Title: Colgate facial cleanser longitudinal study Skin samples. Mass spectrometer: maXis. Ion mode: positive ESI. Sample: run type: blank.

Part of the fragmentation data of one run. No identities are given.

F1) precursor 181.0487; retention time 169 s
HIGH (over 30%): m/z 181.0510
MID (10 to 30%): m/z 159.9693,125.0544,135.1152,171.0692,164.0190,147.0670,97.9709
LOW (up to 10%): m/z 139.9602

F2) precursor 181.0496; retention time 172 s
HIGH (over 30%): m/z 181.0471
MID (10 to 30%): m/z 110.0357
LOW (up to 10%): m/z 85.0268,113.9639

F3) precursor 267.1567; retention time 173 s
HIGH (over 30%): m/z 249.1125,267.1561
MID (10 to 30%): m/z 250.1145

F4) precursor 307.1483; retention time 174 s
HIGH (over 30%): m/z 297.0829,175.1171,168.0910,245.1568,97.0623,289.1367,240.9633,305.1322,290.2054
MID (10 to 30%): m/z 213.9598,287.1323

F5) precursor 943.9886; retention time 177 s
HIGH (over 30%): m/z 401.1285,367.1566,475.1555,643.1123,578.2154,589.0449,309.0887,734.6452,799.3635,489.1330,663.1168,522.1750,319.0356,322.0370,399.0598,418.9766,577.1706,713.2650
MID (10 to 30%): m/z 176.8707,392.1139,718.8735,602.7145,289.0770

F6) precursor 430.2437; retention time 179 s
HIGH (over 30%): m/z 430.2411,216.1258
MID (10 to 30%): m/z 176.0969,331.0962,116.9917,400.3131,380.2359,267.1569,203.0399,413.1546,208.1721,106.0489
LOW (up to 10%): m/z 411.0396,411.2730,304.1500,255.0793,116.8706,295.7756

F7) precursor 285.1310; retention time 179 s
HIGH (over 30%): m/z 243.2301,159.1175,225.2058,253.1428,251.1945,118.0847,268.1538,191.1403,259.0271,217.0545,266.0759,269.1699
MID (10 to 30%): m/z 222.8053,225.1396,169.0157,251.1180

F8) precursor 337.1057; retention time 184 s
HIGH (over 30%): m/z 337.1052
MID (10 to 30%): m/z 311.1771,201.0507,302.1679,335.1546,181.0838,112.0426,235.1014,110.0670,317.1665,320.1887,167.0690,301.1705,321.1267,283.1730,145.0864,250.0538,281.1645
LOW (up to 10%): m/z 141.0895,313.1461,184.0804,297.1249,331.1195,266.1506

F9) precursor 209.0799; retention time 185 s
HIGH (over 30%): m/z 209.0778
MID (10 to 30%): m/z 177.0485,150.0969,167.0723
LOW (up to 10%): m/z 98.1245,117.1176

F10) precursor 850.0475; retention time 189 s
HIGH (over 30%): m/z 808.0015,850.0546
MID (10 to 30%): m/z 563.9721,809.0126,676.0020,417.0923
LOW (up to 10%): m/z 635.9651,429.9558,686.3021,307.9803,543.9193,613.0776,483.9762,493.9708,456.9598,288.9409,740.1210,411.9427,412.9568,543.9646,431.9483,327.2151,656.4316,676.9991,226.9972,481.1908,516.7441,161.0269

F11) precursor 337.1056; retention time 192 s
HIGH (over 30%): m/z 337.1035,335.1824
MID (10 to 30%): m/z 288.9237,222.1410,303.2774,321.1682,171.1176,257.2563,278.2150,321.2079,293.1656
LOW (up to 10%): m/z 329.0426

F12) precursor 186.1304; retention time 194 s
HIGH (over 30%): m/z 186.1299,163.1134
MID (10 to 30%): m/z 181.1295,164.1154
LOW (up to 10%): m/z 107.0554,89.0438,99.0626,145.1053,127.0939,182.1261

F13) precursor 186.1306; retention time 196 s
HIGH (over 30%): m/z 163.1135,186.1295
MID (10 to 30%): m/z 181.1253,127.0889,164.1147
LOW (up to 10%): m/z 97.0454,145.1028,146.1047,105.0331,99.0624,165.9122,157.0856,107.0507,164.1877,180.0153,128.8346,180.9860,143.9089

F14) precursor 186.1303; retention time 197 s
HIGH (over 30%): m/z 163.1149,186.1304
MID (10 to 30%): m/z 181.1279,145.1047
LOW (up to 10%): m/z 127.0939,125.0783,114.9757,181.0312,164.1180,75.0254,89.0412,158.1380,121.0973,162.0071,162.0939,103.0562,128.0967

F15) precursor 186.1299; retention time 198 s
HIGH (over 30%): m/z 163.1139,186.1305,181.1259
LOW (up to 10%): m/z 182.1281,127.0933,99.0615,93.0408,145.0985,167.1472,125.0594,153.0571

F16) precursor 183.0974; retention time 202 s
HIGH (over 30%): m/z 161.0957,157.1421,101.0837,95.0485,96.0548,159.9697,158.9689,156.1421,160.9867,143.0895
MID (10 to 30%): m/z 125.9012

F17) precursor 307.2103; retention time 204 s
HIGH (over 30%): m/z 307.2116
MID (10 to 30%): m/z 286.1620,221.1059,119.9976,273.1579,181.0455,271.1483,272.1603,139.0760,288.0868,291.1169,305.2452,239.1132,264.9987,305.1734,291.1896,289.1809,261.0177
LOW (up to 10%): m/z 291.1569,221.2442

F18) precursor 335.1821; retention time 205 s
HIGH (over 30%): m/z 335.1819
MID (10 to 30%): m/z 137.0587,151.0969,167.0690,181.0489,333.1773,287.0700,229.1370,179.0460
LOW (up to 10%): m/z 301.0461,273.2613,333.1155,186.0322,75.9879,311.2149

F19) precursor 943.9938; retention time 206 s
HIGH (over 30%): m/z 943.9945
MID (10 to 30%): m/z 190.0462,550.2019,209.0804,502.2447,208.0646,566.9684,423.2022,888.0298,551.0070,936.2029,263.1649,480.4848,441.0932,657.9959,267.0855,542.9226,667.1614,352.1074,881.4680
LOW (up to 10%): m/z 463.0906,582.1439,426.0741,941.2723,472.9952,494.1831,697.7180,870.1721

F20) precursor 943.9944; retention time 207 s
HIGH (over 30%): m/z 943.9972
MID (10 to 30%): m/z 493.2631,367.2155,406.1430,293.1674,717.1868,566.3828,274.1102,475.0112,568.0944,351.1248,905.2894,414.2597
LOW (up to 10%): m/z 591.0059,545.0580,824.3020,941.3241,929.7143,335.1389,801.5491,803.3060,475.1470,487.2363,775.4248,484.2154,360.9295,739.2247,778.3862

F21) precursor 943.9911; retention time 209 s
HIGH (over 30%): m/z 943.9850
MID (10 to 30%): m/z 267.1256,183.0614
LOW (up to 10%): m/z 250.0374,260.0710,285.1056,91.0480,453.0765,605.2313,685.1149,835.2822,571.1541,461.1960,898.3202,193.0769,151.0389,251.1327,419.2457,519.0490,542.2205,635.1557,866.0765,550.1724,344.0460,640.1171,558.0933,941.3741,677.2463

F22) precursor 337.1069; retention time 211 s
HIGH (over 30%): m/z 337.1047,335.1816
LOW (up to 10%): m/z 125.0974,209.0887,137.0561,171.1151,203.0565,219.1472,232.1133,306.1449,259.0949,253.1433,273.1465,279.1678,334.9972,265.8615

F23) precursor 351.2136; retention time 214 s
HIGH (over 30%): m/z 351.2096
MID (10 to 30%): m/z 349.1961,349.2277,287.0712,244.9944,331.1867,167.1068,332.2614,333.2075,252.1273,311.1811,331.0808,311.1614
LOW (up to 10%): m/z 251.1721

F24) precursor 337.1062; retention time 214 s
HIGH (over 30%): m/z 335.1809,127.1112,176.0718
MID (10 to 30%): m/z 268.0876,141.0087,253.1019,293.0925,173.0776,319.1581,167.1088,301.2102,165.0576,335.1403,291.2687,239.1277,277.1421,318.2209

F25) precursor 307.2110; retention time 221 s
HIGH (over 30%): m/z 307.2094
MID (10 to 30%): m/z 301.1625,127.0743,159.1232,205.1247,141.0868,137.0078
LOW (up to 10%): m/z 167.1119,289.1431,165.0916,239.1217,121.0158,123.0057,155.0004,223.1158,235.0666,153.0006,178.0840,273.1736,262.2168,171.0120,282.8963,305.1755,249.1833,187.1601,234.0304,150.1381,168.0482

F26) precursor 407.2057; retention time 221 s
HIGH (over 30%): m/z 407.2003
MID (10 to 30%): m/z 251.1208,233.1190,245.0608,272.0797,293.1370,145.0987,177.0549,133.0889,344.2018,189.1453,333.2685,205.1225,255.0929,361.0781
LOW (up to 10%): m/z 265.1044,321.1700,171.1034,208.8607,367.1851,405.2851,280.1664,221.1377,291.0943,387.2408,265.0829,403.8795

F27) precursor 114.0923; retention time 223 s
HIGH (over 30%): m/z 114.0909
MID (10 to 30%): m/z 113.9642,114.0556,113.0230,113.1067

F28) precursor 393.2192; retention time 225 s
HIGH (over 30%): m/z 391.2385,377.1906,173.0576,249.1387,233.1556,141.0580,274.1386,345.1345,334.1351,249.1063,242.0844,309.2215,375.1086,241.1458,299.8850
MID (10 to 30%): m/z 249.1845,320.0068,217.1400,257.9706
LOW (up to 10%): m/z 337.0768

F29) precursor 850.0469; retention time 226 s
HIGH (over 30%): m/z 807.9978
MID (10 to 30%): m/z 850.0466,809.0239,523.9569,675.9882
LOW (up to 10%): m/z 543.9737,451.9579,676.9836,299.9259,323.1855,349.1030,460.9898,693.9902,221.0842,225.9306,261.1136,319.9363,490.0410,317.9310,317.9509,463.1343,107.0544,191.0714,181.0493,809.2244,306.1634,384.9411,290.2045

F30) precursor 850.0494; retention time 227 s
HIGH (over 30%): m/z 808.0065
MID (10 to 30%): m/z 809.0034,850.0418,675.9852
LOW (up to 10%): m/z 523.9626,543.9534,357.9539,299.9248,543.9859,247.0067,491.0721,847.4818,161.0880,583.9714,255.1024,298.9204,309.1622,676.9854,635.9634,566.3136,319.9336,267.1692,292.1018,249.9106,563.9612,431.1994,788.9739,470.2243

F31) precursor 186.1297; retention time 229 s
HIGH (over 30%): m/z 163.1143,186.1288,181.1247
MID (10 to 30%): m/z 145.1042,164.1156
LOW (up to 10%): m/z 127.0919,75.0283,99.0615,103.0549

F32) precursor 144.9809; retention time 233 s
HIGH (over 30%): m/z 144.9816
MID (10 to 30%): m/z 79.0202,131.9710,116.0794,121.9613,75.0261
LOW (up to 10%): m/z 110.0739

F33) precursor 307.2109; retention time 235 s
HIGH (over 30%): m/z 307.2127
MID (10 to 30%): m/z 239.1061,137.0085
LOW (up to 10%): m/z 305.1455,223.1175,290.1435,119.0849,177.0623,154.0058,263.2638,155.0216,289.1606,230.2163,172.0097,121.0159,283.1473,213.0997,255.0704,276.0887,289.1981,291.1517

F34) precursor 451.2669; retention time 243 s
HIGH (over 30%): m/z 451.2647,335.1802,225.1044
MID (10 to 30%): m/z 394.2295,170.9968,251.0879,449.2186,392.2153,129.0683,134.1097,355.2051,264.1637,319.1764,339.2023,333.1573,413.1979,388.1940,418.2166,352.8561,357.2133,377.1967,433.2529,449.2900,281.1783,336.1789,349.2014,375.2078,333.1940

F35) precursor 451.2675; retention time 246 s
HIGH (over 30%): m/z 451.2705,335.1796,449.2545
MID (10 to 30%): m/z 336.1938,140.0622,143.1107,217.0816,125.0594,296.8858,448.3151,211.0454,413.1349,291.1547,309.1632,308.0871
LOW (up to 10%): m/z 375.2144,414.2113,273.0764,299.1971,195.0872,283.0888,393.2304,294.2496,400.2212,328.1489,345.2704,415.2522,377.1963

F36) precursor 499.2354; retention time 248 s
HIGH (over 30%): m/z 261.1080
MID (10 to 30%): m/z 311.1367,221.0444,137.0947,463.2549,236.0993,177.1048,217.0809,497.2584
LOW (up to 10%): m/z 339.8738,246.1447,245.0903,255.0901,287.2167,251.1627,295.0806,249.0686,262.0950,231.0610,191.0598,194.0886,350.1031,475.1441,445.3243,211.0828,269.1076,229.0811,263.9673

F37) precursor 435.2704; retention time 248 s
HIGH (over 30%): m/z 319.1445,420.2522,419.2729,351.2073,433.2339,181.0566,184.0646,191.0694,321.1694,275.1262,158.0877,388.1627,234.0838,333.1403,225.0723,377.1922,419.2298,397.2415,331.1316,312.0445
MID (10 to 30%): m/z 353.2316,359.1296,417.2446,393.1621

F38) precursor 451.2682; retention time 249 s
HIGH (over 30%): m/z 451.2640,251.1246
MID (10 to 30%): m/z 286.1828,353.2256,235.2025,449.2527,227.1023,414.2305,449.2204,251.1634,359.1378,254.1561,387.1885,395.2079,125.0934,393.2207,435.3039,305.1598,333.1827,351.1788,309.1508,259.0917,375.2065,245.1251,166.0970,243.0167
LOW (up to 10%): m/z 192.0748,229.1140

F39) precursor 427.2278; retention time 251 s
HIGH (over 30%): m/z 427.2329
MID (10 to 30%): m/z 263.0711,424.2520,99.0411,165.0943,203.0283,425.2606,127.1084,182.1171,246.0523,410.1647,337.1743,409.2122,107.0840,371.1901,207.1458,237.1628,250.1550,387.2050,389.1833,385.1768
LOW (up to 10%): m/z 189.1242,425.2245,134.0374

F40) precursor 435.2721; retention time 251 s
HIGH (over 30%): m/z 435.2683
MID (10 to 30%): m/z 433.2553,348.2130,139.0782,249.1125,201.0625,195.1011
LOW (up to 10%): m/z 125.0590,331.1123,343.1162,417.2650,209.0788,418.1928,225.1539,221.1144,301.1389,418.2617,335.2296,339.2230,375.2082,182.0677,415.2481,251.0320,415.3033,347.2312,351.1886,315.1551,397.1354

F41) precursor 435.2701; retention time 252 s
HIGH (over 30%): m/z 223.0916,248.9980,273.1267,402.2884,177.0963,167.0741,233.1081,123.0396,218.1461,169.9688,327.1740,433.2544,351.2184,311.2018,353.1919,149.0565,169.0422,402.2133,209.1163,418.2537,305.1638,417.2685,423.1848,416.1513,397.2481,412.0294,265.0751,321.1784

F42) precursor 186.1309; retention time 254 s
HIGH (over 30%): m/z 163.1148,186.1277,181.1203
MID (10 to 30%): m/z 145.1062,164.1236,99.0828,139.1069,143.1085,125.9878
LOW (up to 10%): m/z 181.0100,152.1153,115.0590

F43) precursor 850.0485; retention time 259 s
HIGH (over 30%): m/z 807.9985,850.0436
MID (10 to 30%): m/z 675.9764
LOW (up to 10%): m/z 293.1187,163.0780,165.9455,207.0636,266.1958,209.0745,230.1192,519.1889,191.0690,247.0074,422.2764,236.9432,219.0578,322.1217,259.9435,162.0657,247.9370,365.1328,439.9929,481.1902,634.2858,800.3114,359.9594,497.9935,499.1809

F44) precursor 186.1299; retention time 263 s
HIGH (over 30%): m/z 186.1315,163.1154
MID (10 to 30%): m/z 181.1219,145.1081,127.1116
LOW (up to 10%): m/z 163.9436,164.1119,143.9251,163.0007,119.0932,138.1535

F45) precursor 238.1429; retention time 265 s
HIGH (over 30%): m/z 238.1463
MID (10 to 30%): m/z 177.0021,109.0988
LOW (up to 10%): m/z 214.9674,225.1160,223.1211,162.0736,98.9324

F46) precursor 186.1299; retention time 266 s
HIGH (over 30%): m/z 186.1277,163.1142,164.1141
MID (10 to 30%): m/z 181.1174
LOW (up to 10%): m/z 162.9960

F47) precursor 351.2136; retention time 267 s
HIGH (over 30%): m/z 351.2115,265.1502,349.1592
MID (10 to 30%): m/z 289.2074,202.1095,185.1300,121.0976,319.1895,309.1770,315.1414,349.1833,245.1845,311.1813
LOW (up to 10%): m/z 208.2601,214.2207

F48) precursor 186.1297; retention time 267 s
HIGH (over 30%): m/z 163.1138,186.1306
MID (10 to 30%): m/z 181.1204,113.0931,111.0786,146.1051,127.0929,83.0864,144.9955,145.1093,143.9930
LOW (up to 10%): m/z 164.1196

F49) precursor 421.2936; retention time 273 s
HIGH (over 30%): m/z 421.2958
MID (10 to 30%): m/z 211.1051,403.2755,264.1709,326.1917,147.1187,419.2117,333.0582,190.1212,384.2231,191.1045,405.2811,405.0581,299.2392,403.3023
LOW (up to 10%): m/z 343.2091,419.2469,195.1345,331.0973,175.1062,396.0864,401.1532,311.1821,218.0490,257.1016,370.2824

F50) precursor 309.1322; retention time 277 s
HIGH (over 30%): m/z 309.1281
MID (10 to 30%): m/z 249.1147,274.1829
LOW (up to 10%): m/z 254.7181,117.9972,177.0824,291.1588,214.0614,265.1638,291.2020,272.1671,292.2204,307.1485,211.0660,296.0267,173.1487,294.7095

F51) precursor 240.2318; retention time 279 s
HIGH (over 30%): m/z 240.2287
MID (10 to 30%): m/z 223.9350,97.1034,99.0781,205.1977
